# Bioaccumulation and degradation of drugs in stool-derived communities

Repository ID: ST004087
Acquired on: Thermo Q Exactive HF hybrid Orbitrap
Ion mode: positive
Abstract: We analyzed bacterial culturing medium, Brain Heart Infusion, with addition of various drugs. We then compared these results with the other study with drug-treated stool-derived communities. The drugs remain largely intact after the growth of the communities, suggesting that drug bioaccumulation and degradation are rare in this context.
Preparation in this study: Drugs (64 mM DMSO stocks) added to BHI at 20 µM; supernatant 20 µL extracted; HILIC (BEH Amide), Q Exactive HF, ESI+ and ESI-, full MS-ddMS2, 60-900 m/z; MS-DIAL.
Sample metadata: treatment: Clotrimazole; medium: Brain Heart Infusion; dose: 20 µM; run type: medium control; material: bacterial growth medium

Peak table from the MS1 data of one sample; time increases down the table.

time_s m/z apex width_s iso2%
168 252.1708 2.4e6 3 -
168 329.1821 2.3e6 3 -
168 325.0429 2.3e6 2 -
168 83.0608 1.6e6 2 -
168 259.2750 1.4e6 2 -
168 423.2351 1.3e6 2 -
168 440.2255 1.2e6 1 -
168 608.2960 1.1e6 2 -
168 239.1392 1.1e6 3 -
168 61.0317 1.1e6 2 -
168 408.1977 1.1e6 5 -
168 573.2884 1.0e6 2 -
168 438.2537 9.9e5 2 -
168 467.2616 8.8e5 3 -
168 296.1606 7.9e5 1 -
168 342.0699 7.9e5 2 -
168 61.0326 6.7e5 1 -
168 303.1552 6.4e5 2 -
168 442.2774 6.2e5 6 -
168 781.5001 5.9e5 2 -
168 490.2328 5.7e5 2 -
168 63.2043 5.6e5 2 -
168 125.0711 5.5e5 12 -
168 302.5243 5.5e5 3 -
168 424.2192 5.4e5 3 -
168 449.2238 4.9e5 2 -
168 136.0618 4.7e5 9 -
168 588.2987 2.4e6 2 -
168 431.2137 1.9e6 3 -
168 390.1977 1.2e6 1 -
168 227.1027 1.1e6 3 -
168 531.2774 1.0e6 3 -
168 660.3196 1.0e6 3 -
168 460.3132 9.7e5 5 -
168 65.0485 8.7e5 3 -
168 606.2618 8.5e5 3 -
168 297.1079 7.9e5 2 -
168 292.1499 7.6e5 3 -
168 63.2034 7.3e5 2 -
168 456.2933 5.3e5 4 -
169 362.1558 3.4e6 2 -
169 319.1401 2.5e6 2 -
169 302.1349 2.0e6 2 -
169 428.2866 1.9e6 3 -
169 453.2457 1.5e6 3 -
169 274.1397 1.4e6 3 -
169 192.0867 1.4e6 3 -
169 248.1242 1.4e6 3 -
169 436.2403 1.2e6 2 -
169 387.1990 9.3e5 2 -
169 504.2297 9.0e5 3 -
169 226.1550 8.4e5 3 -
169 267.1264 8.1e5 6 -
169 394.1279 7.7e5 2 -
169 486.2325 7.4e5 2 -
169 299.1006 7.4e5 2 -
169 74.0242 7.2e5 4 -
169 72.0499 7.0e5 5 -
169 457.2409 6.2e5 7 -
169 65.0495 5.7e5 3 -
169 579.8280 5.7e5 2 -
169 245.1264 5.6e5 1 -
169 72.0511 5.4e5 4 -
169 377.2213 5.2e5 2 -
169 476.2355 4.4e5 6 -
169 116.0344 4.8e6 2 -
169 385.1289 2.6e6 2 -
169 151.0793 2.6e6 2 -
169 620.2772 1.7e6 2 -
169 678.3205 1.5e6 2 -
169 199.0827 1.4e6 2 -
169 155.0427 9.4e5 2 -
169 412.2192 9.0e5 4 -
169 134.0579 7.8e5 2 -
169 150.0762 7.8e5 2 -
169 70.0292 7.2e5 3 -
169 346.1610 7.2e5 3 -
169 483.2569 6.7e5 2 -
169 448.1829 6.3e5 2 -
169 599.8573 6.3e5 2 -
169 343.1617 4.2e5 2 -
169 352.1981 3.7e5 2 -
169 359.2402 3.8e6 4 -
169 188.1757 3.8e6 2 -
169 389.2506 2.8e6 3 -
169 201.0870 2.6e6 2 -
169 275.1252 1.7e6 2 -
169 149.0575 1.4e6 2 -
169 343.1726 1.3e6 2 -
169 162.0761 1.2e6 5 -
169 393.2243 1.2e6 3 -
169 189.0871 1.1e6 2 -
169 402.2711 1.1e6 3 -
169 131.0340 8.7e5 2 -
169 370.2085 8.3e5 8 -
169 391.1823 5.3e5 6 -
169 113.0712 4.2e5 2 -
169 114.0664 3.7e5 5 -
169 144.0655 3.5e5 2 -
169 478.2685 3.4e5 3 -
169 97.0400 3.1e5 2 -
170 301.1507 3.2e6 2 -
170 238.1550 3.0e6 2 -
170 282.1184 2.8e6 4 -
170 566.2936 2.1e6 2 -
170 283.6503 1.9e6 2 -
170 373.2558 1.4e6 4 -
170 178.0903 1.0e6 3 -
170 218.1864 9.3e5 2 -
170 354.2136 9.3e5 2 -
170 228.1706 6.2e5 3 -
170 360.2242 6.1e5 4 -
170 422.2399 5.5e5 2 -
170 509.2730 5.4e5 2 -
170 388.2190 4.8e5 4 -
170 324.6626 4.0e5 2 -
170 203.1392 3.8e6 2 -
170 204.0980 3.1e6 2 -
170 458.2245 2.3e6 2 24
170 131.1292 2.0e6 2 -
170 364.1537 1.9e6 2 -
170 212.1394 1.8e6 2 -
170 198.0526 1.7e6 2 -
170 447.2275 1.6e6 2 -
170 359.1927 1.5e6 2 -
170 379.2087 1.5e6 3 -
170 408.2344 1.3e6 2 -
170 365.2184 1.1e6 3 -
170 371.2404 8.8e5 2 -
170 254.1499 5.9e5 2 -
170 99.3035 5.8e5 2 -
170 474.2922 4.6e5 5 -
170 545.2572 4.5e5 2 -
170 540.2748 4.4e5 2 -
170 99.3054 4.2e5 2 -
170 442.3022 4.1e5 2 -
170 418.1929 3.9e5 6 -
170 558.2881 3.7e5 2 -
170 469.2407 3.4e5 3 -
171 326.1824 4.6e6 2 -
171 552.2303 4.5e6 2 -
171 170.0924 3.9e6 2 -
171 454.3025 3.3e6 2 -
171 274.2124 3.0e6 2 -
171 723.3644 3.0e6 2 -
171 713.4193 2.5e6 2 -
171 227.6548 2.0e6 3 -
171 511.2508 1.6e6 3 -
171 415.1938 1.6e6 2 -
171 211.1077 1.5e6 2 -
171 343.2342 1.3e6 4 -
171 164.1288 8.0e5 2 -
171 385.2194 6.5e5 2 -
171 374.2035 6.4e5 4 -
171 458.2975 6.1e5 4 -
171 395.7448 5.1e5 2 -
171 264.1081 4.9e5 9 -
171 582.2877 4.0e5 2 -
171 338.2076 3.8e5 2 -
171 272.1241 3.5e5 2 -
171 451.2297 3.5e5 4 -
171 189.1235 3.4e5 6 -
171 644.3074 4.5e6 2 -
171 290.1347 3.7e6 3 -
171 341.2184 2.8e6 2 -
171 315.1662 2.1e6 2 -
171 403.2301 1.6e6 8 -
171 213.1710 1.6e6 2 -
171 278.1350 1.5e6 3 -
171 502.2987 1.4e6 2 -
171 519.2930 1.3e6 3 -
171 533.2670 8.4e5 2 -
171 131.3327 6.8e5 3 -
171 157.1336 6.2e5 3 -
171 427.2301 6.0e5 5 -
171 596.3767 5.6e5 3 -
171 131.3358 4.9e5 3 -
171 283.1217 4.2e5 2 -
171 473.3087 3.6e5 4 -
171 468.2932 3.2e5 2 -
172 334.1610 4.1e6 2 -
172 463.2037 2.2e6 2 -
172 234.0973 2.2e6 4 -
172 387.1874 2.0e6 2 -
172 348.0705 1.7e6 2 -
172 450.2569 1.3e6 3 -
172 351.2029 1.2e6 3 -
172 319.1499 9.7e5 2 -
172 428.2139 9.0e5 3 -
172 251.6530 6.1e5 2 -
172 434.2245 6.1e5 4 -
172 268.1655 5.8e5 4 -
172 529.3348 5.0e5 2 -
172 452.2499 4.8e5 2 -
172 103.1233 4.4e5 2 -
172 346.2087 3.7e5 4 -
172 287.1715 3.5e5 3 -
172 252.1079 3.9e6 5 -
172 428.2620 2.4e6 2 -
172 442.7477 2.3e6 2 -
172 443.2182 1.8e6 2 -
172 365.1056 1.4e6 2 -
172 358.1722 1.1e6 3 -
172 409.2199 1.0e6 4 -
172 679.6841 9.9e5 2 -
172 403.1824 9.7e5 3 -
172 288.2278 9.2e5 2 -
172 318.1297 8.4e5 2 -
172 214.6344 7.9e5 2 -
172 287.1172 7.3e5 2 -
172 409.2442 7.2e5 3 -
172 515.3182 6.0e5 2 -
172 372.1880 5.9e5 6 -
172 325.1133 5.9e5 2 -
172 423.2229 5.5e5 2 -
172 757.3753 4.8e5 2 -
172 405.1981 4.5e6 2 11
172 416.2140 3.8e6 2 -
172 375.2354 3.7e6 3 -
172 373.2447 3.5e6 2 -
172 443.7427 3.2e6 3 -
172 600.2989 3.0e6 2 -
172 661.3314 2.8e6 2 -
172 418.2660 1.9e6 3 -
172 724.3151 1.8e6 2 -
172 398.2039 1.8e6 2 -
172 384.1878 1.4e6 3 -
172 187.1260 1.3e6 3 -
172 198.0874 1.3e6 3 -
172 444.2814 1.2e6 4 -
172 559.2724 1.2e6 2 -
172 267.1011 1.2e6 2 -
172 435.2084 1.1e6 2 -
172 465.2017 9.1e5 2 -
172 300.1666 9.0e5 2 -
172 488.2832 8.3e5 2 -
172 174.1602 8.1e5 3 -
172 381.2134 8.0e5 4 -
172 313.6974 7.6e5 2 -
172 485.2350 7.3e5 3 -
172 352.7266 7.2e5 2 -
172 369.7297 6.9e5 2 -
172 421.1931 6.2e5 3 -
172 432.2819 5.4e5 4 -
172 422.7353 5.1e5 2 -
172 373.1835 5.0e5 4 -
172 272.1968 4.9e5 4 -
172 349.1902 4.9e5 2 -
172 224.6231 4.8e5 2 -
172 318.2025 4.7e5 3 -
172 543.3137 4.5e5 2 -
172 297.1922 3.4e5 2 -
172 486.2916 3.4e5 3 -
173 369.2498 4.1e6 2 -
173 375.2236 3.8e6 3 -
173 414.2713 3.6e6 2 -
173 185.1285 3.5e6 3 -
173 357.2498 3.5e6 3 -
173 294.1673 2.3e6 2 -
173 360.6875 2.2e6 3 -
173 400.2554 1.6e6 2 -
173 617.6515 1.5e6 2 -
173 416.2618 1.4e6 6 -
173 589.2826 1.3e6 2 -
173 111.5591 1.2e6 2 -
173 147.5873 1.1e6 3 -
173 111.5616 8.9e5 2 -
173 626.3874 8.8e5 2 -
173 460.2752 6.2e5 2 -
173 250.1656 5.6e5 3 -
173 278.6764 3.3e5 2 -
173 179.1285 3.6e6 2 -
173 549.3036 3.1e6 2 -
173 402.2462 2.1e6 4 -
173 422.2504 1.8e6 3 -
173 118.0653 1.6e6 24 -
173 388.2555 1.4e6 6 -
173 383.2039 1.3e6 4 -
173 546.2404 1.1e6 4 -
173 419.1770 9.2e5 3 -
173 521.2775 8.1e5 2 -
173 61.5447 5.9e5 3 -
173 764.3642 5.8e5 2 -
173 612.3725 5.6e5 2 -
173 474.2673 5.2e5 5 -
173 68.5461 5.2e5 2 -
173 318.6771 5.1e5 3 -
173 229.1548 5.0e5 2 -
173 586.2835 4.9e5 2 -
173 172.1207 4.6e5 4 -
173 61.5457 4.4e5 2 -
173 499.2987 3.9e5 5 -
173 68.5472 3.8e5 2 -
174 679.3529 3.5e6 2 -
174 331.2090 3.4e6 2 -
174 180.0867 2.4e6 2 -
174 345.1770 1.8e6 2 -
174 348.1404 1.7e6 3 -
174 275.1552 1.7e6 2 -
174 374.2396 1.6e6 8 -
174 312.1670 1.2e6 2 -
174 462.2198 1.1e6 3 -
174 413.7628 9.7e5 2 -
174 225.1235 7.9e5 2 -
174 188.1394 7.4e5 2 -
174 489.2306 7.4e5 4 -
174 386.2037 7.3e5 2 -
174 476.1616 7.2e5 2 -
174 295.0961 6.9e5 2 -
174 802.4455 6.8e5 2 -
174 257.1609 5.9e5 4 -
174 187.0714 5.8e5 3 -
174 547.2910 5.1e5 2 -
174 548.2937 4.5e5 2 -
174 247.1783 3.8e5 3 -
174 205.0820 4.4e6 4 -
174 338.1825 3.7e6 2 -
174 163.0714 3.0e6 2 -
174 189.1347 2.6e6 2 -
174 74.0241 2.5e6 2 -
174 382.6861 2.2e6 2 -
174 201.0871 1.7e6 2 -
174 631.2759 1.6e6 2 -
174 490.2147 1.1e6 4 -
174 489.2763 8.4e5 2 -
174 485.7719 8.3e5 2 -
174 455.2253 8.0e5 4 -
174 504.2492 7.7e5 2 -
174 368.6977 7.5e5 2 -
174 406.1820 7.4e5 2 -
174 263.6346 6.7e5 2 -
174 323.1449 6.5e5 4 -
174 275.1352 5.6e5 4 -
174 223.0747 4.3e5 3 -
174 402.1981 4.2e5 4 -
174 370.1723 3.9e5 4 -
174 597.3080 3.9e5 3 -
174 359.1562 3.7e5 3 -
174 365.1824 3.7e5 2 -
174 240.0972 3.7e5 3 -
174 621.8189 3.6e5 2 -
174 363.2010 3.6e5 2 -
174 383.1663 3.3e5 2 -
174 116.0345 4.6e6 2 -
174 310.1763 3.7e6 3 -
174 178.0711 3.3e6 2 -
174 328.1062 3.2e6 2 -
174 646.6617 3.2e6 2 -
174 259.1401 3.2e6 4 -
174 373.1719 2.8e6 2 -
174 405.7112 1.2e6 2 -
174 208.0817 9.2e5 2 -
174 545.2562 8.2e5 2 -
174 522.2671 6.9e5 3 -
174 556.2982 6.7e5 2 -
174 339.1402 6.3e5 2 -
174 191.0663 5.9e5 2 -
174 523.2252 5.8e5 2 -
174 265.1947 5.4e5 3 -
174 304.6518 5.2e5 3 -
174 581.8155 4.5e5 2 -
174 401.7267 4.5e5 2 -
174 401.1782 4.3e5 3 -
174 728.6963 4.1e5 2 -
174 700.3263 3.9e5 3 -
174 470.2486 3.8e5 2 -
174 132.0656 3.7e5 3 -
174 396.1615 3.4e5 2 -
175 157.1085 4.5e6 2 -
175 282.1185 3.6e6 2 -
175 324.0593 3.3e6 2 -
175 204.0980 2.5e6 2 -
175 133.5844 2.5e6 2 -
175 220.0816 2.2e6 2 -
175 250.0923 2.1e6 2 -
175 274.1036 1.5e6 2 -
175 408.2094 1.3e6 2 -
175 561.2517 1.2e6 4 -
175 192.0867 1.2e6 2 -
175 112.0508 1.1e6 2 -
175 411.1616 8.9e5 2 -
175 306.1297 7.6e5 4 -
175 389.2153 7.3e5 3 -
175 283.1525 7.1e5 2 -
175 264.1192 6.3e5 2 -
175 222.0974 6.2e5 2 -
175 279.1189 6.1e5 2 -
175 546.2885 5.9e5 3 -
175 388.1828 5.1e5 2 -
175 449.1880 4.9e5 4 -
175 392.1661 4.2e5 2 -
175 886.4150 3.9e5 2 -
175 460.2519 3.8e5 4 -
175 229.0819 3.5e5 2 -
175 634.3544 3.4e5 2 -
175 235.0926 4.7e6 2 -
175 295.1138 3.9e6 2 -
175 305.1455 3.5e6 2 -
175 262.1036 2.5e6 2 -
175 161.1285 2.3e6 3 -
